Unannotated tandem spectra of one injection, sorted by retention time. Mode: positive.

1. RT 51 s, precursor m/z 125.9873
<peaks>
84.959 Th, 100
85.056 Th, 3
102.972 Th, 42
125.986 Th, 13
</peaks>

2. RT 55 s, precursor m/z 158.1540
<peaks>
125.000 Th, 12
158.154 Th, 100
</peaks>

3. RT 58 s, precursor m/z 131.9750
<peaks>
108.517 Th, 27
110.172 Th, 4
113.962 Th, 100
120.533 Th, 30
</peaks>

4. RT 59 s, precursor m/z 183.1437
<peaks>
72.935 Th, 20
97.968 Th, 79
113.958 Th, 18
113.979 Th, 10
124.951 Th, 13
130.961 Th, 3
131.975 Th, 29
141.958 Th, 75
159.972 Th, 100
169.068 Th, 15
177.984 Th, 6
</peaks>

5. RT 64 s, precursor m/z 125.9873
<peaks>
84.960 Th, 100
102.965 Th, 12
</peaks>

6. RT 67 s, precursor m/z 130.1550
<peaks>
129.976 Th, 10
130.028 Th, 8
130.051 Th, 11
130.161 Th, 100
</peaks>

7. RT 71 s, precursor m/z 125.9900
<peaks>
84.960 Th, 100
102.970 Th, 42
121.007 Th, 8
125.989 Th, 8
</peaks>

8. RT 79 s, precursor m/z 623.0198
<peaks>
351.960 Th, 96
371.958 Th, 100
476.993 Th, 91
</peaks>

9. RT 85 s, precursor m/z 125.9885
<peaks>
83.881 Th, 8
84.960 Th, 100
89.941 Th, 11
102.973 Th, 17
105.135 Th, 10
</peaks>

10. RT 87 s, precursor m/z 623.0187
<peaks>
291.922 Th, 100
331.674 Th, 91
332.957 Th, 94
</peaks>

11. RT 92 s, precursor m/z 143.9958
<peaks>
84.960 Th, 100
102.972 Th, 6
115.998 Th, 32
120.981 Th, 36
143.994 Th, 75
</peaks>

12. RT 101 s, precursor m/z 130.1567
<peaks>
98.512 Th, 14
115.512 Th, 1
130.158 Th, 100
</peaks>

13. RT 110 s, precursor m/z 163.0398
<peaks>
116.002 Th, 20
117.034 Th, 28
139.980 Th, 8
163.038 Th, 100
</peaks>

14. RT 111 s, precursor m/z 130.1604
<peaks>
97.007 Th, 10
99.012 Th, 4
99.948 Th, 5
125.031 Th, 12
130.158 Th, 100
</peaks>

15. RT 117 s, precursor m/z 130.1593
<peaks>
97.990 Th, 11
98.264 Th, 3
130.158 Th, 100
</peaks>

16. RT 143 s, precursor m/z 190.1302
<peaks>
135.820 Th, 6
149.024 Th, 19
167.029 Th, 5
178.983 Th, 24
190.128 Th, 100
</peaks>

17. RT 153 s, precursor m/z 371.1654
<peaks>
224.953 Th, 20
251.153 Th, 23
336.342 Th, 15
339.913 Th, 11
371.167 Th, 100
</peaks>

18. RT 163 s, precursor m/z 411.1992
<peaks>
203.060 Th, 100
334.049 Th, 92
342.238 Th, 75
407.417 Th, 23
</peaks>

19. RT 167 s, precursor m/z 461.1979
<peaks>
320.993 Th, 18
338.727 Th, 7
339.279 Th, 9
461.193 Th, 100
</peaks>

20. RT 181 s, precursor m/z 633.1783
<peaks>
163.043 Th, 10
331.095 Th, 24
337.072 Th, 12
483.121 Th, 12
624.814 Th, 5
633.186 Th, 100
</peaks>

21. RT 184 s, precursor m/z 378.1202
<peaks>
95.210 Th, 17
135.044 Th, 22
145.242 Th, 4
145.259 Th, 4
163.040 Th, 100
163.617 Th, 9
</peaks>

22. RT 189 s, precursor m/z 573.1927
<peaks>
572.479 Th, 10
573.187 Th, 100
573.240 Th, 14
</peaks>

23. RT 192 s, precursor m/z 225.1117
<peaks>
85.104 Th, 41
106.044 Th, 15
136.058 Th, 17
138.942 Th, 15
148.052 Th, 15
164.085 Th, 9
166.063 Th, 44
167.074 Th, 30
176.079 Th, 11
180.077 Th, 10
181.086 Th, 98
181.114 Th, 21
182.089 Th, 5
195.097 Th, 28
210.093 Th, 17
212.886 Th, 4
225.109 Th, 100
</peaks>

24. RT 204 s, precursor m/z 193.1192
<peaks>
175.078 Th, 10
182.954 Th, 9
193.118 Th, 100
</peaks>

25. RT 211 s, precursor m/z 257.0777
<peaks>
81.074 Th, 22
257.074 Th, 100
</peaks>

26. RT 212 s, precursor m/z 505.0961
<peaks>
159.024 Th, 16
218.112 Th, 18
286.879 Th, 9
287.051 Th, 100
287.985 Th, 4
288.052 Th, 14
</peaks>

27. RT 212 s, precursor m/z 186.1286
<peaks>
85.001 Th, 4
97.048 Th, 12
97.986 Th, 7
116.000 Th, 10
119.036 Th, 6
145.101 Th, 9
146.039 Th, 9
149.032 Th, 30
162.204 Th, 4
163.040 Th, 100
163.114 Th, 31
164.047 Th, 53
165.039 Th, 16
181.126 Th, 24
186.132 Th, 15
</peaks>

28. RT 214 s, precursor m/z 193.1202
<peaks>
81.094 Th, 12
113.967 Th, 40
135.041 Th, 15
145.025 Th, 14
152.070 Th, 9
160.009 Th, 11
163.038 Th, 100
164.042 Th, 10
183.029 Th, 10
188.961 Th, 12
193.119 Th, 66
</peaks>

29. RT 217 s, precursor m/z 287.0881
<peaks>
98.461 Th, 20
287.089 Th, 100
</peaks>

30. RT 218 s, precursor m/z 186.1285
<peaks>
77.004 Th, 15
97.970 Th, 17
98.976 Th, 17
127.096 Th, 36
145.112 Th, 37
158.021 Th, 12
163.110 Th, 100
163.882 Th, 13
164.113 Th, 12
181.127 Th, 52
181.974 Th, 22
183.169 Th, 9
186.130 Th, 22
</peaks>

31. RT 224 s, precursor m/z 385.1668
<peaks>
109.063 Th, 20
183.029 Th, 19
205.161 Th, 22
234.173 Th, 16
234.949 Th, 12
235.064 Th, 36
253.076 Th, 100
254.069 Th, 13
271.089 Th, 26
271.131 Th, 27
</peaks>

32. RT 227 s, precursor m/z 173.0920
<peaks>
90.901 Th, 3
131.929 Th, 8
140.943 Th, 3
145.063 Th, 4
149.942 Th, 11
150.018 Th, 3
173.092 Th, 100
</peaks>

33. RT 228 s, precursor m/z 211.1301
<peaks>
109.063 Th, 47
151.107 Th, 90
151.125 Th, 100
165.024 Th, 21
168.941 Th, 27
170.997 Th, 7
193.121 Th, 36
197.131 Th, 13
</peaks>

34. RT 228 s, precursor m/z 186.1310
<peaks>
93.040 Th, 9
95.014 Th, 9
99.064 Th, 17
127.094 Th, 7
141.149 Th, 9
145.109 Th, 11
163.114 Th, 100
181.125 Th, 50
186.134 Th, 15
</peaks>

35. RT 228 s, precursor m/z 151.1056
<peaks>
91.055 Th, 8
95.053 Th, 3
107.051 Th, 4
107.082 Th, 3
109.064 Th, 100
109.086 Th, 4
110.007 Th, 2
123.079 Th, 22
123.118 Th, 2
133.100 Th, 4
</peaks>

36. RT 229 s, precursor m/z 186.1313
<peaks>
115.057 Th, 5
117.073 Th, 5
121.068 Th, 6
125.067 Th, 3
125.991 Th, 5
126.087 Th, 4
127.093 Th, 10
136.084 Th, 5
145.103 Th, 13
163.115 Th, 100
164.118 Th, 7
181.123 Th, 24
181.159 Th, 3
186.131 Th, 30
</peaks>

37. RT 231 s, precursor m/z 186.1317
<peaks>
97.044 Th, 10
97.988 Th, 7
99.060 Th, 7
107.052 Th, 9
127.096 Th, 46
129.060 Th, 10
144.057 Th, 10
145.105 Th, 47
153.094 Th, 10
163.116 Th, 100
163.141 Th, 16
181.012 Th, 9
181.135 Th, 14
186.133 Th, 56
</peaks>

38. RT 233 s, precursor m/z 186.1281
<peaks>
97.046 Th, 4
99.065 Th, 6
109.119 Th, 5
115.053 Th, 5
127.096 Th, 4
145.105 Th, 23
145.128 Th, 3
163.115 Th, 100
164.146 Th, 3
181.129 Th, 25
186.129 Th, 19
</peaks>

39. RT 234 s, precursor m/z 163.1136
<peaks>
83.879 Th, 18
113.966 Th, 12
117.035 Th, 28
128.057 Th, 4
135.042 Th, 56
137.057 Th, 18
140.022 Th, 16
144.998 Th, 3
145.026 Th, 100
</peaks>

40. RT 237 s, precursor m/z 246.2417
<peaks>
124.085 Th, 100
163.056 Th, 55
212.034 Th, 56
221.041 Th, 88
228.227 Th, 67
</peaks>

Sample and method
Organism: Rosmarinus officinalis
Mass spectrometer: Maxis II qTOF
This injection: setting: plant zone 1; method: Maxis II qTOF; material: leaf
Project: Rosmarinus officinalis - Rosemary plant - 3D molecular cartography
